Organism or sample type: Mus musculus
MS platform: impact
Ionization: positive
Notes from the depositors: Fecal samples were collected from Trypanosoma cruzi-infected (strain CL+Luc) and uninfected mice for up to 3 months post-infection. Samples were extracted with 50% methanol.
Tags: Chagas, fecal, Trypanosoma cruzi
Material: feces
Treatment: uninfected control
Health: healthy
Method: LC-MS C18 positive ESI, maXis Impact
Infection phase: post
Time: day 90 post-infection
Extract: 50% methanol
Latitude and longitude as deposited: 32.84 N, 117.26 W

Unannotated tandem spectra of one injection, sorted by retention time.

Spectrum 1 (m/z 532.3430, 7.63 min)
532.3419:100 496.3306:39 496.8323:18 131.0721:8 497.3340:7 117.0961:5 529.3375:5 389.2534:3 81.0754:3 530.3499:3

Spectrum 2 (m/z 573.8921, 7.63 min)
117.0939:100 133.0904:97 547.3656:86 491.2837:83 175.1358:79 433.2442:77 276.0702:74 103.0433:73 540.3533:73 89.0626:58 572.3400:55 317.1627:54 157.1275:53 217.1998:51 159.1190:48 547.8763:46 549.3217:43 331.2128:42

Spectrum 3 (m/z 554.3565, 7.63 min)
554.3571:100 525.3483:5 117.0949:3 175.1364:3 389.2166:3 525.8486:2 447.2568:2 117.0565:2 505.2929:2 526.3674:2 389.2526:2 518.3540:2 131.0753:1 108.0890:1 273.1294:1 507.3394:1 331.1712:1 99.0848:1 133.0902:1

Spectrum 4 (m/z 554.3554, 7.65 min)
554.3548:100 525.3535:5 525.8541:3 117.0935:2 389.2151:2 313.2055:2 526.3609:2 331.1763:2 447.2614:2 505.3028:2 551.3483:1 133.0901:1 233.1774:1 131.0692:1 175.1364:1 177.1167:1 142.9425:1 545.3588:1 551.3000:1 145.0843:1 518.3479:1

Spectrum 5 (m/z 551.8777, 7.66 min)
525.3560:100 117.0957:53 389.2168:36 331.1721:32 525.8539:31 447.2576:27 550.3243:27 175.1362:25 518.3498:24 331.2081:24 233.1764:22 117.0603:21 371.2108:20 505.3009:20 313.1992:18 526.3676:17

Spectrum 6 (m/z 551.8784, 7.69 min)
525.3510:100 525.8563:40 117.0575:33 117.0955:27 505.3045:26 175.1331:25 526.3578:20 389.2185:20 331.1801:17 389.2589:16 313.1899:16 115.0797:15

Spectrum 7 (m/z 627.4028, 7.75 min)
627.4013:100 117.0953:4 175.1357:3 419.2266:2 591.3954:2 598.4008:2 335.1875:2 477.2693:2 103.0434:2 87.0469:1 361.1849:1 233.1776:1 593.3467:1 598.8993:1 591.8943:1 317.1805:1 389.2471:1 313.1956:1 99.0836:1 303.1405:1 157.1256:1 535.3046:1 131.0743:1 348.2866:1 108.0914:1 157.1060:1 371.2402:1 186.1264:1 447.2800:1

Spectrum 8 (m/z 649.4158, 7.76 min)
649.4151:100 335.2577:20 117.0947:5 175.1358:4 336.2620:3 347.1691:2 620.4128:2 637.3766:2 579.3401:2 233.1787:2 157.1047:2 255.1554:2 463.2494:2 99.0825:1 447.2919:1 103.0427:1 389.2556:1 405.2125:1 620.9133:1 313.2011:1 505.3369:1 521.2921:1 613.4041:1 647.4515:1 131.0737:1 186.1252:1 157.1281:1 191.0968:1 163.1014:1 621.4107:1 331.2192:1 613.9142:1

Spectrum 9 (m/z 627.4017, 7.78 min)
627.4019:100 117.0949:4 175.1354:3 598.3932:2 361.1852:2 593.3501:2 477.2693:2 103.0428:2 233.1767:2 535.3114:1 591.3939:1 598.8932:1 115.0788:1 419.2310:1 389.2495:1 331.2112:1 186.1279:1 303.1414:1 313.1991:1 255.1582:1 157.1219:1 371.2431:1 536.3173:1 478.2639:1 157.1077:1 108.0907:1 317.1790:1 503.3160:1 603.4055:1

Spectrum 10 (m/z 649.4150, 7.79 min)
649.4151:100 335.2569:11 471.3800:6 175.1345:4 117.0959:4 620.4141:3 637.3765:3 347.1679:2 233.1764:2 647.4238:2 472.3882:2 463.2535:2 336.2626:2 81.0343:2 157.1040:2 579.3380:2 405.2109:2 313.1982:1 115.0780:1 331.2084:1 157.1270:1 521.2964:1 620.9133:1 621.4111:1 389.2518:1 613.4057:1 99.0849:1 186.1247:1 103.0414:1 647.3797:1 118.0987:1 447.2885:1 371.2374:1 165.0887:1

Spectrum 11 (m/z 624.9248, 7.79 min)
622.0270:100 117.0947:61 175.1355:45 598.3929:34 103.0424:32 535.3138:26 419.2249:25 313.2001:22 621.4142:20 361.1844:19 477.2685:19 593.3530:18 147.0677:18 598.9041:17 99.0846:16 233.1806:15 623.0292:13 389.2546:13 621.9163:13 81.0361:13 335.1914:12 87.0479:11 157.1064:11 303.1410:10 331.2098:10 205.1082:10 255.1610:10 157.1243:10 591.3918:9 594.3450:9 234.1814:9 165.0794:9 186.1260:9

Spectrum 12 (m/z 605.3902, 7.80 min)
605.3882:100 165.0947:11 117.0949:6 175.1346:4 433.2403:2 375.2001:2 166.0969:2 99.0867:2 549.3259:2 491.2831:2 576.3892:2 603.4113:2 115.0808:2 103.0428:1 576.8802:1 233.1768:1 157.1062:1 389.2529:1 313.1991:1 137.1102:1 331.2092:1 603.3406:1 145.0915:1 108.0887:1 569.3787:1 317.1574:1 602.0602:1 87.0493:1 577.4012:1 431.3921:1 547.6843:1 161.0841:1 299.1471:1

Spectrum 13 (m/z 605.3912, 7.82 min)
605.3890:100 165.0948:6 117.0943:3 576.3873:3 576.8796:2 103.0436:2 175.1359:2 233.1773:2 491.2826:2 549.3233:2 389.2546:2 433.2414:1 603.4123:1 214.0512:1 166.0979:1 375.1925:1 602.3570:1 313.2011:1 99.0827:1 431.3908:1 317.1624:1 115.0807:1 157.1047:1 186.1259:1 545.3609:1 506.3355:1 492.2878:1 505.3377:1 459.2435:1 603.3266:1 157.1266:1 255.1604:1 577.3912:1

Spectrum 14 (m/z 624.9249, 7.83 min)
622.0334:100 117.0950:30 621.4138:26 598.9080:25 623.0289:24 598.3945:23 175.1342:22 593.3515:20 157.1058:18 233.1751:17 103.0409:14 361.1884:14 269.0172:13 419.2234:13 205.1081:13 535.3141:13 477.2746:12 147.0680:9 303.1414:8 623.3405:8 99.0869:8 389.2517:8 621.9089:8 540.0024:8 131.0715:7 295.2649:7 108.0900:7 313.2066:7

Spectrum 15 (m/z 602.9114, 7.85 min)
175.1348:100 165.0924:90 117.0947:89 433.2425:59 375.2009:54 576.3881:54 601.3745:47 599.4113:47 265.0495:46 491.2877:43 389.2549:42 576.8874:42 103.0422:39 599.9089:39 549.3350:37 547.6821:37 577.3846:34 291.2153:33 137.1070:32 214.0508:32 99.0831:30 161.0809:29 255.1615:29 313.2024:29 371.2359:29 233.1732:27 331.2090:27 131.0735:26 441.2380:26 376.2033:25 87.0493:25

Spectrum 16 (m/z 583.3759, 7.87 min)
583.3770:100 117.0943:6 554.3776:5 554.8787:3 389.2206:3 447.2560:3 131.0743:2 505.3060:2 175.1331:2 145.0894:1 555.3768:1 233.1775:1 528.3556:1 339.2896:1 313.1998:1 563.3378:1 121.1039:1 447.2989:1 157.1034:1 340.2986:1 157.1239:1 186.1242:1 331.2143:1 331.1763:1 545.3682:1 448.3029:1 146.0584:1

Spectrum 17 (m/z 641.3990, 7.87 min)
641.4000:100 131.0740:35 331.2265:25 605.3897:20 605.8892:16 332.2273:8 638.3997:7 606.4011:6 117.0945:6 638.8928:5 115.0794:4 175.1362:4 233.1767:4 606.8866:4 103.0798:3 612.4026:3 487.3249:3 639.3787:2 118.0955:2 327.1759:2 193.1166:2 576.3898:2

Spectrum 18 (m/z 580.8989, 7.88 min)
554.3726:100 554.8766:75 117.0953:65 117.0592:54 175.1357:50 339.2883:45 447.2538:43 555.3738:41 157.1250:38 389.2097:36 390.2140:34 505.2974:34 313.2003:29 331.2060:28 577.3770:25 145.0890:24 233.1796:23 487.3163:22 331.1733:21 389.2525:21 146.0647:19 149.0958:19 447.2919:19 578.3777:18 563.3372:17

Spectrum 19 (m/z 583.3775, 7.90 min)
583.3765:100 554.3757:4 389.2171:4 117.0951:4 447.2547:3 554.8732:2 563.3408:2 145.0905:2 255.1608:2 157.1074:2 175.1344:2 331.2151:2 313.1982:1 505.2988:1 339.2916:1 447.2918:1 555.3788:1 564.3567:1 233.1784:1 389.2543:1 131.0716:1 186.1242:1 273.1383:1 115.0811:1

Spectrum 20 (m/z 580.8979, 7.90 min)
554.3730:100 554.8745:80 389.2161:67 117.0943:62 505.3022:43 447.2578:43 563.3431:37 131.0743:35 175.1355:34 577.8874:34 339.2910:32 447.2879:30 577.3898:29 117.0587:29 233.1747:27 157.1225:25 115.0779:22 186.1262:22 331.1795:22 145.0912:21 506.2994:20 99.0856:18 555.3799:17 313.2058:17 184.0784:17 579.3438:16 390.2165:16

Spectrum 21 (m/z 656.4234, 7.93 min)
656.4225:100 117.0954:6 131.0742:4 175.1336:4 620.4153:4 103.0433:2 621.4133:2 627.4211:2 620.9191:2 87.0496:2 371.2430:2 103.0795:1 255.1544:1 157.1313:1 291.2185:1 108.0920:1 361.1797:1 487.3179:1

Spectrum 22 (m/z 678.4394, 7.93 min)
678.4366:100 117.0945:8 175.1356:6 233.1727:3 642.4197:3 103.0426:3 157.1084:2 642.9274:2 637.3755:2 579.3387:2 405.2105:2 521.2904:1 649.9209:1 99.0846:1 165.0905:1 463.2552:1 643.4402:1 675.4366:1 186.1278:1 429.2817:1 389.2568:1 87.0474:1 347.1671:1 131.0735:1 447.2886:1 649.4297:1 291.2138:1 675.4832:1 59.0533:1 676.4292:1 133.0865:1 676.9263:1

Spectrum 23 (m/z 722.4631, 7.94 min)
722.4626:100 117.0940:10 175.1346:5 233.1758:4 667.3874:3 693.4662:3 313.1999:2 609.3449:2 377.1773:2 319.1381:2 99.0836:2 435.2186:2 157.1065:2 157.1252:2 291.2161:2 180.0923:2 186.1268:2 493.2651:2 552.3038:2 551.3065:1 87.0498:1 103.0436:1 115.0783:1 668.3928:1 389.2458:1 215.1448:1 693.9729:1 255.1594:1 645.4686:1 447.2901:1 147.0706:1 720.4623:1

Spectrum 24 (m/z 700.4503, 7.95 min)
700.4495:100 117.0951:6 175.1362:3 186.1273:3 681.4045:3 313.2007:2 157.1070:2 389.2527:2 671.4493:2 233.1757:2 623.3608:2 157.1262:2 99.0841:2 87.0495:2 103.0429:2 507.2773:2 115.0806:2 333.1537:2 565.3220:1 671.9457:1 291.2175:1 331.2124:1 672.4597:1 449.2373:1 566.3235:1 682.4169:1 391.1960:1 81.0366:1 108.0891:1 133.0897:1 447.2928:1 624.3765:1 371.2374:1 158.0790:1

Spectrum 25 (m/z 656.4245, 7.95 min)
656.4235:100 117.0945:4 175.1351:4 186.1264:3 477.2655:2 593.3541:2 651.3877:2 361.1839:2 627.4225:2 131.0747:2 313.1973:2 620.4141:2 157.1054:1 233.1745:1 419.2306:1 108.0917:1 157.1222:1 535.3044:1 103.0418:1 303.1388:1 654.3998:1 620.9078:1 447.2993:1 119.0751:1 99.0856:1 331.2142:1 545.3672:1 652.3914:1 371.2408:1 389.2531:1 627.9330:1 118.0983:1 205.1103:1

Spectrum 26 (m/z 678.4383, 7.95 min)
678.4367:100 117.0947:7 175.1371:4 389.2558:2 103.0431:2 313.2002:2 579.3380:2 157.1073:2 233.1764:2 649.4328:2 157.1239:2 99.0850:2 405.2149:1 637.3731:1 463.2513:1 347.1710:1 521.2927:1 675.4282:1 163.1002:1 447.2914:1 331.2129:1 115.0798:1 108.0877:1 87.0487:1 649.9429:1 165.0868:1 371.2398:1 186.1275:1 291.2172:1 545.3579:1 81.0747:1 131.0718:1

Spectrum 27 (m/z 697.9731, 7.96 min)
694.4626:100 175.1354:48 117.0939:47 694.9615:39 233.1761:30 449.2344:29 186.1299:29 389.2482:28 103.0433:27 681.3989:27 333.1513:22 565.3148:19 693.9567:19 623.3628:19 507.2734:18 176.1401:17 157.1256:15 108.0895:15 313.1996:15 391.1999:15 131.0767:14 695.4724:14 87.0483:14 158.0765:13 429.2810:13 115.0800:13 371.2429:13 157.1054:12 235.1171:12 99.0844:12 682.4101:11 255.1589:10 447.2922:10 147.0676:10 275.1150:10 671.4519:10

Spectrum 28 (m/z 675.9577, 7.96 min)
117.0946:100 175.1364:67 103.0428:44 233.1781:41 649.4365:36 157.1261:36 672.4480:35 405.2076:31 347.1708:31 157.1070:30 463.2501:29 87.0476:28 108.0904:27 637.3698:26 447.2913:25 313.1957:23 371.2438:21 579.3307:21 521.2908:20 389.2513:19 131.0743:19 115.0792:18 99.0847:17 133.0893:17 186.1278:15 331.2116:15 249.1382:15 649.9337:15 638.3868:14 464.2503:12 314.2056:12 215.1498:12

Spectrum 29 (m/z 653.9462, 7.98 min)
117.0954:100 175.1353:70 233.1759:63 627.4201:53 535.3115:51 419.2263:42 651.3889:40 157.1085:36 389.2520:35 361.1841:35 593.3485:34 99.0855:34 157.1227:33 115.0802:31 477.2662:28 313.2003:27 627.9211:27 371.2476:22 650.4418:21 87.0482:21 255.1600:19 652.3941:18 447.2939:17 303.1415:17 101.0993:17 131.0715:17 186.1279:16 103.0767:15 545.3691:14 147.0703:14 176.1376:14 205.1105:14 487.3263:14 172.0939:14 420.2292:13

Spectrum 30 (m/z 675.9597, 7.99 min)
175.1360:100 672.4518:92 117.0946:74 389.2500:49 103.0424:43 99.0849:42 637.3735:39 233.1762:37 157.1057:35 405.2103:35 157.1269:35 649.4314:33 673.4420:33 463.2544:32 347.1711:32 521.2977:32 672.9449:32 579.3336:31 638.3750:29 115.0781:29 291.2234:24 87.0481:24 186.1262:23 313.1990:23 163.1022:23 191.0958:22 131.0710:22 649.9374:21 249.1359:20 429.2808:19 580.3412:17 522.2995:17 621.4361:16

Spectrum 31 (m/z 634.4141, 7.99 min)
634.4097:100 117.0947:7 175.1350:3 103.0410:2 87.0485:2 433.2405:2 313.1991:2 375.2075:2 186.1266:2 99.0857:2 108.0899:2 233.1776:2 157.1241:2 331.2065:1 607.3614:1 115.0809:1 549.3242:1 389.2512:1 605.4017:1 631.3829:1 317.1585:1 161.0841:1 491.2853:1 605.9070:1 505.3299:1 631.4516:1 176.1402:1 447.2942:1 157.1075:1 434.2418:1 255.1586:1 309.2260:1 606.4099:1 583.3947:1

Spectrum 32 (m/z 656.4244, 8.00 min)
656.4238:100 117.0950:5 175.1355:4 233.1749:3 535.3110:2 593.3506:2 361.1837:2 419.2234:2 477.2644:2 103.0427:2 627.4249:2 186.1269:2 389.2538:2 651.3945:2 627.9182:2 371.2398:1 157.1223:1 99.0843:1 157.1089:1 313.1976:1 447.2919:1 331.2118:1 87.0480:1 115.0782:1 536.3152:1 131.0735:1 118.1010:1 487.3258:1 505.3389:1 652.3948:1 628.4275:1 205.1089:1 478.2719:1 619.3986:1 89.0654:1

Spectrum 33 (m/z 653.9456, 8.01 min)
117.0955:100 175.1344:62 650.4316:43 651.3919:37 233.1774:35 593.3517:31 361.1838:30 477.2657:28 389.2522:28 419.2280:26 535.3168:25 186.1250:25 99.0845:23 627.4272:23 313.2028:22 157.1262:21 87.0489:19 103.0447:19 650.9405:19 205.1127:17 652.4028:15 447.2944:15 157.1063:14 627.9203:13 108.0890:12 620.4113:12 536.3085:12 594.3562:12 115.0784:11 255.1604:11 147.0719:11 176.1403:11 649.9349:11 505.3321:11

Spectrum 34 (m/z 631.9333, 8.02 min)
175.1356:100 117.0940:69 607.3633:55 103.0440:53 389.2530:35 605.4077:31 87.0485:31 233.1783:28 375.2003:28 491.2792:27 628.9230:27 628.4167:26 99.0845:25 433.2408:25 186.1253:24 605.9088:23 447.2890:23 549.3191:23 371.2415:19 157.1237:19 137.1121:17 291.2155:17 101.0993:16 115.0776:16 108.0887:16 331.2068:14 161.0828:13 118.0973:13 179.1004:13 133.0906:13 487.3285:13 176.1380:12 299.1520:12

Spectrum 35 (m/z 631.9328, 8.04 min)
117.0953:100 605.4113:52 175.1374:51 433.2432:44 103.0428:35 233.1801:34 389.2495:33 549.3300:32 491.2816:30 605.9107:29 157.1074:26 628.9145:25 157.1249:25 628.4274:25 607.3674:24 331.2099:24 131.0749:19 375.1986:19 608.3752:19 630.3861:17 115.0798:17 108.0904:16 447.2964:16 299.1480:15 434.2470:14 99.0839:14 255.1600:13 548.3134:13 313.2017:13 629.4152:13 431.2224:11 507.3244:11

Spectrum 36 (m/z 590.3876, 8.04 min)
590.3853:100 554.3727:27 554.8757:26 131.0744:11 555.3745:8 532.6855:7 117.0948:6 389.2486:6 447.2963:5 555.8788:4 331.2107:4 175.1352:4 587.5405:4 385.2234:3 403.2321:3 233.1751:3 587.3532:3 587.4109:2 488.3280:2 505.3425:2

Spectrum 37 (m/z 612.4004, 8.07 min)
612.3961:100 117.0943:5 583.3947:4 583.8978:3 175.1358:3 447.2514:3 389.2520:2 505.3015:2 233.1766:2 389.2169:2 131.0737:2 563.3673:2 117.0611:1 331.1781:1 99.0823:1 584.3990:1 255.1617:1 448.2942:1 157.1254:1 313.2017:1 115.0781:1 108.0895:1 371.2388:1 471.3793:1 506.3051:1 576.3774:1 429.2816:1

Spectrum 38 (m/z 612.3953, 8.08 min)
612.3957:100 583.3943:6 117.0945:4 447.2584:3 583.8983:3 389.2495:3 313.1999:3 331.1747:2 389.2164:2 175.1356:2 117.0592:2 563.3434:2 505.2913:2 157.1254:2 584.3912:2 255.1608:2 157.1043:1 81.0351:1 186.1268:1 506.3178:1 448.2601:1 485.3603:1 233.1761:1 545.3611:1 371.2026:1 99.0848:1 175.1036:1 314.1972:1 371.2397:1 87.0471:1 108.0892:1 505.3441:1 131.0727:1

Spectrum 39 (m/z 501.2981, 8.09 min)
501.2988:100 499.3414:32 499.3730:31 499.2904:7 498.3687:2

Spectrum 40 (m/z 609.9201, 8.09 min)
583.3914:100 563.3412:86 175.1355:86 117.0937:77 583.8998:60 505.3023:55 233.1752:54 606.4102:53 117.0579:52 447.2564:50 389.2496:41 313.2040:40 389.2109:39 131.0737:39 607.3881:33 115.0784:29 157.1285:29 157.1029:27 547.6992:26 331.2122:23 108.0908:22 99.0845:22 331.1487:21 390.2588:21 506.2977:21 313.1690:20 371.2340:20 215.1656:19 331.1793:19 484.3541:19 372.2473:18 564.3506:18 592.3666:18 606.9177:18
